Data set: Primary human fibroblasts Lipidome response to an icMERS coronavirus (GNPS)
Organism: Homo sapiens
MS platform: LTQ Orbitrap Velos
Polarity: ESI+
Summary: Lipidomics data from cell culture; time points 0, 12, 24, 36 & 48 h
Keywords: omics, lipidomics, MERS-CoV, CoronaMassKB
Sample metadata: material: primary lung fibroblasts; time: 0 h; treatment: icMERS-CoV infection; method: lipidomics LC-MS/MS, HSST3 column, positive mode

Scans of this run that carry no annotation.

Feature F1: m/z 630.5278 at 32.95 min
30-100%: 518.4749 | 10-30%: 476.4484 | 0-10%: 475.4911

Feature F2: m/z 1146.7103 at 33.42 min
30-100%: 483.5378 683.6056 701.5541 869.7775 883.8292 901.7076 | 10-30%: 283.3421 501.5158 669.5667 957.8495 1011.7230 1069.7876 | 0-10%: 301.2345 557.4659 785.7244 829.7225 985.8192 1013.0735

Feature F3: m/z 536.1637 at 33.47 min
30-100%: 149.0444 281.0502 299.0607 415.0350 | 10-30%: 167.0549 221.0836 223.0628 344.9751 359.0272 | 0-10%: 147.0651 225.0422 239.0941 326.9644 341.0165 503.1060

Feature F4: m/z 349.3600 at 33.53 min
30-100%: 349.3565 | 0-10%: 95.0853 109.1009 123.1165

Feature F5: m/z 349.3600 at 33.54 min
30-100%: 331.3307 349.3617 | 10-30%: 332.2581 | 0-10%: 123.1378 149.0713 163.1551 164.1886 177.1727 191.2076 195.2139 205.1856 232.2416 233.2008 247.0516 265.2008 289.2505 291.2965 313.2823

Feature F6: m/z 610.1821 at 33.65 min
30-100%: 355.0687 | 10-30%: 149.0443 221.0835 239.0939 281.0501 285.0086 299.0606 400.9833 | 0-10%: 167.0549 266.9979 344.9751 415.0350 418.9937

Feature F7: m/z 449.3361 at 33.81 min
30-100%: 431.4201 | 10-30%: 389.3580 391.4300 | 0-10%: 109.1190 253.2660 335.2599 349.4325 361.3804 373.3931 375.3349 393.4211 403.4574 407.4421 413.4614 432.4240

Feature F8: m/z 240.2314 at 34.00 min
30-100%: 100.0991 181.1349 | 10-30%: 164.1451 222.2431 | 0-10%: 136.1456 141.1381 150.1154 155.1383 169.0057 180.2074 182.0971 207.1953

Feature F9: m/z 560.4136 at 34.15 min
30-100%: 297.3404 | 10-30%: 287.1776 483.4735 543.4487 | 0-10%: 504.2764 542.6113

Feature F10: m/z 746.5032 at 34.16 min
30-100%: 101.0595 184.0727 287.1480 297.2779 483.3665 | 10-30%: 169.0855 | 0-10%: 111.0439 133.0857 227.1277 473.2356

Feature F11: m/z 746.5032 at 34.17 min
30-100%: 297.2640 473.2937 483.4243 669.5729 | 10-30%: 184.0567 287.1386 605.6289 728.5098 729.5820 | 0-10%: 463.3293 547.4993 611.5921 659.3737 688.6316

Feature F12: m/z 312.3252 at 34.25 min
30-100%: 312.3241 | 10-30%: 294.1905 | 0-10%: 111.1291 136.0481 151.1377 152.0968 183.1490 235.2519 238.2453 249.1179 250.1324 252.1433 253.2418 267.3005 270.2296 276.2342 295.1660 309.1731

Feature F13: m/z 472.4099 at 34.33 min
30-100%: 212.0809 455.1678 457.1708 | 10-30%: 210.0657 211.0687 213.0842 224.0811 225.0860 247.1079 248.1133 458.1729 | 0-10%: 142.0651 188.1277 226.0939 245.0956 246.1011 387.1347 456.1671

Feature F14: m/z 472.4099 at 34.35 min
30-100%: 213.1099 417.3489 454.4069 455.2965 | 10-30%: 212.1387 224.1170 248.1653 387.2489 399.2080 412.2309 413.3381 437.4361 457.1551 | 0-10%: 249.1494 414.4338 419.3031 456.2848 458.3753

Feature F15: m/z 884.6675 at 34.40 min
30-100%: 227.1111 | 10-30%: 227.8040 | 0-10%: 199.1754 255.1931 271.1863 359.3095 797.6891 867.7643

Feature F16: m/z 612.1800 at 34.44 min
30-100%: 355.0687 356.0691 357.0662 | 10-30%: 149.0444 221.0837 223.0800 239.0939 281.0503 285.0086 287.0056 299.0607 301.0576 402.9814 417.0334 | 0-10%: 222.0841 283.0475 286.0089 300.0620

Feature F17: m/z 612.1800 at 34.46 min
30-100%: 355.1070 356.0977 357.0910 | 0-10%: 221.1684 223.0882 281.0349 373.1786 556.5681 579.2344 593.5097 594.6297 595.4233

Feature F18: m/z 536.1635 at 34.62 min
30-100%: 149.0444 281.0502 299.0607 415.0351 | 10-30%: 167.0549 221.0836 223.0628 344.9752 359.0273 | 0-10%: 147.0651 225.0419 239.0941 326.9642 341.0164 503.1050

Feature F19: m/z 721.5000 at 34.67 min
30-100%: 184.0725 | 0-10%: 92.0359 142.9996 145.0981 160.9762 176.9465 185.0764 256.2826 322.1058 334.9343 437.2068 443.5345 444.9036 500.1087 600.4719 686.1222 704.2674

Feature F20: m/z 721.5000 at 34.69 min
30-100%: 184.1561 663.4850 703.6885 704.4457 | 10-30%: 453.3557 519.4718 571.4364 606.7195 623.8455 624.8723 627.4399 631.3854 635.9254 647.3972 661.5785 664.6187 685.7609 702.7919

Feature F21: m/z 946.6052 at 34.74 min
30-100%: 101.0594 297.2777 | 10-30%: 111.0437 115.0750 169.0853 187.0956 241.1424 287.1478 301.1635 483.3664 | 0-10%: 129.0540 183.1006 227.1270 373.1851 487.2519 497.3814

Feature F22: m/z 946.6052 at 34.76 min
30-100%: 297.2736 483.4162 487.3130 497.4600 673.4058 683.6127 869.7155 | 10-30%: 301.1986 669.5372 | 0-10%: 287.1633 414.3946 615.5065 701.5073 807.5426 811.6938 874.3881 925.9224 929.6628

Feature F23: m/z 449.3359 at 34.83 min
30-100%: 431.3817 | 10-30%: 389.2923 391.3956 417.4785 432.2320 433.1874 | 0-10%: 123.1085 137.1365 179.2334 267.2425 282.2327 309.2331 337.3481 347.3733 393.2708 403.3477 414.3136 419.4091

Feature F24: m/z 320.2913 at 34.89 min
30-100%: 302.3590 303.2435 | 10-30%: 188.0412 260.2153 262.3047 264.2981 284.1055 | 0-10%: 97.0546 151.1313 204.2478 208.1566 209.1638 220.2271 222.2541 258.1854 267.3263 278.1636 291.2982

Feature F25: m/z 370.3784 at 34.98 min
30-100%: 352.3573 | 10-30%: 325.3526 334.3409 335.2898 353.2679 | 0-10%: 124.1178 310.3869 314.3380 328.3705 340.1893 355.1139

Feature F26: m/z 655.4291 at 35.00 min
30-100%: 595.4422 597.5075 599.3730 637.6724 638.5530 | 10-30%: 369.3938 467.3348 469.3818 524.7217 525.4028 561.4182 575.2117 609.5229 611.5234 619.5521 620.4387 623.2988 637.0322

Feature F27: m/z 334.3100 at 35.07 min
30-100%: 169.1675 299.2342 316.3516 317.1503 | 10-30%: 99.1330 101.1128 113.1509 123.1016 135.0762 141.1732 155.2007 157.0246 167.1637 192.2382 194.1949 257.2813 274.2496 317.7508

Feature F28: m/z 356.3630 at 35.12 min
30-100%: 284.3304 285.0086 286.0089 287.0059 338.3412 | 10-30%: 267.9989 300.3244 326.3398 | 0-10%: 95.0853 104.0340 266.9965 268.9942 282.3164 295.2975 310.3443 337.8867 338.1604 340.0432

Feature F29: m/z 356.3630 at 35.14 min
30-100%: 268.1746 300.3429 338.3561 339.2213 | 10-30%: 297.2116 | 0-10%: 104.0072 225.1366 256.1346 268.9970 286.7596 296.2726 298.3179 310.2916 311.3476 312.2964 321.2069 326.3569 340.1471

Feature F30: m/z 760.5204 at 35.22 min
30-100%: 184.0507 297.3101 301.1974 487.3514 497.4678 683.6252 | 10-30%: 483.4541 505.1736 | 0-10%: 281.1581 282.1266 283.0716 429.2612 431.1378 503.2367 504.2290 575.6915 742.7426 743.7380

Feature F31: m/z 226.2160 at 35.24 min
30-100%: 166.1232 167.1732 208.1540 | 10-30%: 100.0713 141.1610 150.1309 209.1581 | 0-10%: 122.1271 136.1555 155.1053 168.1126 180.1964 184.1501 190.2108 192.2426

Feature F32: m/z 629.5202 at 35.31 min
30-100%: 517.3956 629.5198 | 10-30%: 431.3352 | 0-10%: 363.2725 461.3321 475.3974 487.3969 543.4600 614.4954

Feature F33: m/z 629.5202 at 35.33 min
30-100%: 517.4990 | 10-30%: 431.4092 543.5477 | 0-10%: 364.3520 461.4364 475.4783 487.4815 518.2139 611.6404

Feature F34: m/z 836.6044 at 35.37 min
30-100%: 227.1560 | 10-30%: 651.5889 819.7057 | 0-10%: 487.3911 749.5481 818.8175

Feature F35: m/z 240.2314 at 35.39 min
30-100%: 181.1373 222.2708 | 10-30%: 100.1036 164.1832 180.2168 223.1202 | 0-10%: 136.1785 141.1395 154.1505 155.1416 169.1726 198.1341 208.2433

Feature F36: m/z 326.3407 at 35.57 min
30-100%: 326.3369 | 10-30%: 250.9784 308.2328 309.2716 | 0-10%: 183.1138 215.0905 240.2715 266.2239 268.3158 269.1662 270.2848 280.2474 281.1629 282.3215 290.2007 297.0800 298.3468 318.1089

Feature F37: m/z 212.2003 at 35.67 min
30-100%: 141.1810 153.1834 194.2329 195.1637 | 10-30%: 108.0927 170.1200 | 0-10%: 110.0288 135.1742 136.1515 141.8437 168.8246 176.1615 177.0307

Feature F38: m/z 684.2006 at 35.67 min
30-100%: 149.0443 221.0835 225.0421 285.0085 341.0164 355.0687 359.0272 | 10-30%: 167.0549 239.0942 281.0500 299.0606 400.9829 | 0-10%: 223.0630 266.9977 324.9860 418.9932 429.0873 552.6045

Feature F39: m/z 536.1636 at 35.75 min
30-100%: 149.0444 281.0502 299.0607 415.0350 | 10-30%: 167.0549 221.0835 223.0629 344.9752 359.0272 | 0-10%: 147.0651 225.0422 239.0939 326.9644 341.0165 355.0689

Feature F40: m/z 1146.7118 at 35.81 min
30-100%: 297.2293 483.5000 487.2715 497.4246 683.6089 687.5411 697.5711 869.7620 873.5161 883.6962 1069.8097 | 10-30%: 301.2068 501.3478 613.5597 669.7032 815.6365 929.7135 1129.7125

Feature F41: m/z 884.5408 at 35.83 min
30-100%: 797.7025 845.3757 866.4236 867.7057 | 10-30%: 227.1306 255.2182 508.1490 707.6439 755.6605 762.1294 781.2806 790.9156 798.5372 799.6659 826.9006 847.7550 848.6520 856.6007

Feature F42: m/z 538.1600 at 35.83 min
30-100%: 149.0445 281.0504 283.0476 299.0609 301.0579 322.9139 417.0337 419.8514 478.8643 | 10-30%: 151.0411 167.0550 282.0507 300.0613 304.9032 346.9729 360.8377 361.0243 453.8562

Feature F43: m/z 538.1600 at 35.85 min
30-100%: 505.1541 521.1636 | 10-30%: 283.1002 | 0-10%: 281.0928 282.0901 479.0663 519.8404

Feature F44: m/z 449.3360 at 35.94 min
30-100%: 431.3987 | 10-30%: 389.4138 391.4732 413.4852 419.4702 432.3425 | 0-10%: 109.0920 123.0732 191.1970 295.3597 305.3669 337.3670 351.3483 371.3799 385.4494 392.9832 407.4192 433.2214

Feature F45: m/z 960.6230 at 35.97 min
30-100%: 115.0749 297.2776 | 10-30%: 101.0594 111.0437 183.1008 185.1528 187.0958 201.1113 241.1425 241.2153 255.1578 301.1634 371.2414 497.3825 | 0-10%: 129.0540 169.0854 427.3040 483.3658

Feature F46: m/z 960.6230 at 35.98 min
30-100%: 297.2334 301.1828 497.4083 501.3546 683.5514 687.5222 697.5646 743.6127 799.5177 883.7524 | 10-30%: 315.2159 371.3266 427.4150 483.4176 557.4196 613.5293 629.4440 942.7750

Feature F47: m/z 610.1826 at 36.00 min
30-100%: 355.0688 | 10-30%: 149.0444 221.0836 239.0941 281.0501 285.0087 299.0606 400.9833 | 0-10%: 167.0548 266.9977 344.9746 415.0351 418.9940

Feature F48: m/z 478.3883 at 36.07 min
30-100%: 300.3177 460.4395 461.3508 | 10-30%: 297.2686 347.2628 349.2567 405.3489 419.3134 420.4138 | 0-10%: 307.2275 348.3401 391.3123 418.2763 431.4736 433.4512 443.3949 462.2309 468.9828

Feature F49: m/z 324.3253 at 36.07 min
30-100%: 324.3251 | 0-10%: 97.1008

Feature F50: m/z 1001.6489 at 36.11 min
30-100%: 929.5477 941.7544 983.7551 | 10-30%: 587.4922 595.5408 617.8549 717.3920 769.4635 843.3077 851.7089 852.5608 855.8877 871.6241 915.7852 916.9235 927.8864 932.8257 986.0385

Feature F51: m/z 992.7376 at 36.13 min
30-100%: 277.1838 295.2081 515.5089 535.4178 627.6069 645.5860 663.5228 975.8555 | 10-30%: 351.3311 369.3348 489.5173 517.3832 533.5056 809.7578 829.7096 871.8905 939.9066 957.9103

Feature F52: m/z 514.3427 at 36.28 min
30-100%: 458.3148 | 10-30%: 402.2290 497.3626 | 0-10%: 496.3828

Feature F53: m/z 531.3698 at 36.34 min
30-100%: 475.4200 513.3392 | 10-30%: 325.1299 443.3306 455.3183 457.4053 471.3334 473.2968 486.4563 496.2890 514.3999 | 0-10%: 283.0726 293.1848 311.3294 365.3228 399.2684 485.4480 499.5714

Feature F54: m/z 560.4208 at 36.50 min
30-100%: 473.2972 542.6160 543.5076 | 10-30%: 497.2396 502.4724 525.4554 541.5605 | 0-10%: 189.1114 363.1605 374.1292 425.3210 441.3180 447.0645 486.2616 500.4943 501.3495 515.7267 528.5453

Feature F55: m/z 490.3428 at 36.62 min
30-100%: 472.3188 473.2945 | 10-30%: 371.3324 427.3624 430.3324 431.3051 448.3022 455.2457 | 0-10%: 193.1391 329.3112 333.1362 393.3565 402.1207 403.2303 409.3372 432.3372 433.4482 474.4561

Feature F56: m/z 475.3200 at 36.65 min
30-100%: 362.1949 363.1976 419.2601 475.3219 | 10-30%: 361.1906 418.2572 | 0-10%: 135.0796 191.1062 306.1326

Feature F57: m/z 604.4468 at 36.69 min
30-100%: 132.1149 586.5392 587.4652 | 10-30%: 544.5507 546.2725 | 0-10%: 473.3344 474.2543 506.5768 519.3404 530.7034 533.3315 541.4008 545.3285 547.0713 550.5035 560.7773 569.4212 585.6567

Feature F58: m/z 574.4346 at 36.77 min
30-100%: 311.3094 557.4427 | 10-30%: 301.1903 497.5197 556.6398 | 0-10%: 311.9594 473.3955 515.5274 516.4520 555.8412

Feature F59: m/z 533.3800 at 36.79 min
30-100%: 473.4737 474.3983 515.4956 | 10-30%: 475.4685 516.5120 | 0-10%: 403.3962 457.4224 472.5491 497.6028 501.6116 514.5131 522.0428 524.3405

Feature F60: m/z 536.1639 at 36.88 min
30-100%: 149.0444 281.0503 299.0608 415.0352 | 10-30%: 167.0549 221.0837 344.9753 359.0274 | 0-10%: 147.0652 223.0629 225.0423 239.0940 326.9645 341.0164

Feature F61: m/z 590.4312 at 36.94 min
30-100%: 573.4872 | 10-30%: 572.6295 | 0-10%: 447.4753 554.7764 571.9155 581.8944

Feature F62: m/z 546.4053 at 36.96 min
30-100%: 473.3680 529.4229 | 10-30%: 528.4522 | 0-10%: 490.4197 510.5479 511.4737 527.6893 537.8987

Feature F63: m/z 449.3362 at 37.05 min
30-100%: 431.3751 | 10-30%: 389.4223 391.3740 393.1680 413.4163 419.4297 432.4518 | 0-10%: 109.1277 123.0539 279.1863 291.2414 305.2260 334.9388 361.2491 403.4649 417.4282 421.1910 433.1772

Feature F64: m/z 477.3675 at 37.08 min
30-100%: 459.3885 460.3387 | 10-30%: 417.2044 421.3217 441.4373 | 0-10%: 123.1428 151.1114 165.0536 323.2525 375.3329 419.3854 420.3056 433.3154 468.8729

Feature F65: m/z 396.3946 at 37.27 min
30-100%: 378.3602 379.2347 | 10-30%: 284.3504 336.2706 337.3106 350.3792 354.3387 360.4063 361.4125 364.3196 368.4448 | 0-10%: 209.1284 250.2664 309.3185 351.2863 352.2878 353.1438 365.2554

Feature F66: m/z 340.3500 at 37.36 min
30-100%: 305.3598 322.3609 323.3171 | 10-30%: 304.3440 | 0-10%: 227.1959 241.2556 255.2321 269.2675 270.2268 282.2827 284.3041 303.3013 323.9284

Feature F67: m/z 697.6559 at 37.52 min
30-100%: 599.6624 600.6523 679.5964 680.6116 | 10-30%: 325.3771 577.7779 637.5264 639.5922 681.6035 | 0-10%: 311.3107 360.2748 481.3995 495.3139 510.8452 578.7316 581.5237 638.5266 666.8444

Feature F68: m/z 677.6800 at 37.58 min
30-100%: 338.3613 339.3416 340.3674 | 0-10%: 322.3287 617.4623 619.5845 659.4948 660.5402 661.5612

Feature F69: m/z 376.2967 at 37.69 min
30-100%: 341.1908 358.2466 359.2831 | 10-30%: 241.1907 316.1602 331.2305 | 0-10%: 99.0501 121.0301 123.0874 168.1283 169.1369 288.2943 299.2841 313.3379 318.3669 321.1428 332.1292 360.2106

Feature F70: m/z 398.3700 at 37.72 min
30-100%: 299.1647 338.3386 380.3871 381.3006 | 10-30%: 128.0484 199.0281 352.3928 363.3461 366.4257 | 0-10%: 255.2023 267.1970 285.2030 323.2601 332.3510 339.1793 350.3976 367.3820 370.3456

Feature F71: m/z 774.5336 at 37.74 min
30-100%: 301.1372 311.2783 501.3312 511.4370 697.5470 | 10-30%: 497.5131 | 0-10%: 184.0841 257.2719 436.4981 437.4073 639.5751 756.6023 757.5970

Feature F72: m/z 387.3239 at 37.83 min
30-100%: 201.0961 370.3382 | 10-30%: 187.1063 369.2467 | 0-10%: 173.1183 201.8737 219.0824 241.2201 255.1617 261.2493 327.0196 329.2645 331.1313 352.3794

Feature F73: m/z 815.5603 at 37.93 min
30-100%: 184.0627 630.6727 797.7452 | 10-30%: 629.6979 695.2577 755.5021 756.4109 798.7043 | 0-10%: 255.1247 419.9663 435.9357 495.9794 505.5094 664.6301 665.7341 674.8439 685.6261 727.6359

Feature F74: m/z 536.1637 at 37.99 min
30-100%: 149.0444 281.0503 299.0609 415.0353 | 10-30%: 167.0550 221.0838 223.0629 344.9753 359.0274 | 0-10%: 147.0652 225.0423 239.0942 326.9641 341.0165
